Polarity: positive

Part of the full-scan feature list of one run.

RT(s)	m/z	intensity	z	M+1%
141	139.996	4.1e1	-	-
142	143.003	2.0e1	-	-
144	140.962	3.1e1	-	-
144	125.972	2.0e1	-	-
145	146.070	1.8e2	-	-
147	210.089	4.9e1	-	-
148	101.511	1.9e1	-	-
150	139.998	3.4e1	-	-
153	154.974	3.2e1	-	-
153	137.973	2.8e1	-	-
153	297.097	2.0e1	-	-
153	182.973	2.0e1	-	-
153	142.997	2.0e1	-	-
153	147.961	1.9e1	-	-
155	166.095	3.5e2	-	-
155	120.087	1.8e2	-	-
157	146.068	1.1e2	-	-
157	143.001	2.9e1	-	-
158	534.991	5.6e1	-	-
160	113.970	2.7e1	-	-
161	186.975	6.7e1	-	-
163	220.132	4.6e1	-	-
163	140.960	3.6e1	-	-
164	145.964	6.2e1	-	-
165	307.097	2.0e1	-	-
171	128.961	2.0e1	-	-
173	536.051	3.3e2	-	-
175	143.967	1.3e2	-	-
175	125.973	2.2e1	-	-
180	297.102	2.0e1	-	-
181	285.005	3.4e1	-	-
181	114.971	2.1e1	-	-
185	137.973	2.9e1	-	-
187	154.979	3.4e1	-	-
189	591.182	2.9e1	-	-
190	478.008	1.5e2	-	-
191	738.238	3.7e1	-	-
191	154.975	3.1e1	-	-
191	281.069	2.1e1	-	-
191	186.997	2.0e1	-	-
191	143.000	2.0e1	-	-
193	139.996	3.4e1	-	-
193	125.973	2.1e1	-	-
194	188.081	3.7e2	-	-
194	303.103	5.0e1	-	-
195	450.164	3.2e1	-	-
197	145.962	6.1e1	-	-
197	141.001	4.2e1	-	-
200	591.176	3.3e1	-	-
201	141.004	4.6e1	-	-
201	186.973	4.4e1	-	-
202	706.246	1.5e2	1	47
204	550.067	6.6e2	-	-
204	552.063	4.0e2	-	-
204	234.111	3.0e2	-	-
204	415.188	2.7e2	-	-
204	416.182	1.7e2	-	-
205	381.161	1.5e2	-	-
206	207.070	5.0e2	-	-
206	505.013	4.5e2	-	-
206	369.131	3.2e2	-	-
206	507.011	2.2e2	-	-
206	546.044	4.5e1	-	-
207	130.073	3.8e2	-	-
216	465.127	1.4e3	1	33
217	611.193	2.2e4	1	28
217	757.260	7.4e2	1	36
217	1277.296	4.3e2	-	-
217	708.147	2.3e2	-	-
217	1279.298	2.2e2	-	-
217	713.124	1.6e2	-	-
217	449.132	1.6e2	-	-
217	1131.234	1.4e2	-	-
217	609.177	1.1e2	-	-
217	664.111	8.7e1	-	-
217	563.079	7.4e1	-	-
217	751.170	7.1e1	-	-
217	715.126	6.7e1	-	-
217	733.081	3.8e1	-	-
217	985.173	3.6e1	-	-
217	640.146	3.6e1	-	-
217	643.194	3.2e1	-	-
217	561.083	2.3e1	-	-
217	625.178	2.0e1	-	-
218	562.078	2.9e2	1	23
218	603.106	1.7e2	1	37
218	739.081	6.8e1	-	-
218	301.051	5.8e1	-	-
218	711.134	5.5e1	-	-
218	606.098	3.6e1	-	-
219	389.241	1.1e2	-	-
219	209.167	4.5e1	-	-
221	141.968	3.6e1	-	-
222	579.180	7.2e2	1	35
222	141.001	4.8e1	-	-
225	742.267	1.2e3	1	30
225	595.196	6.0e2	-	-
225	433.136	4.9e2	1	25
225	530.089	6.3e1	-	-
225	843.200	6.0e1	-	-
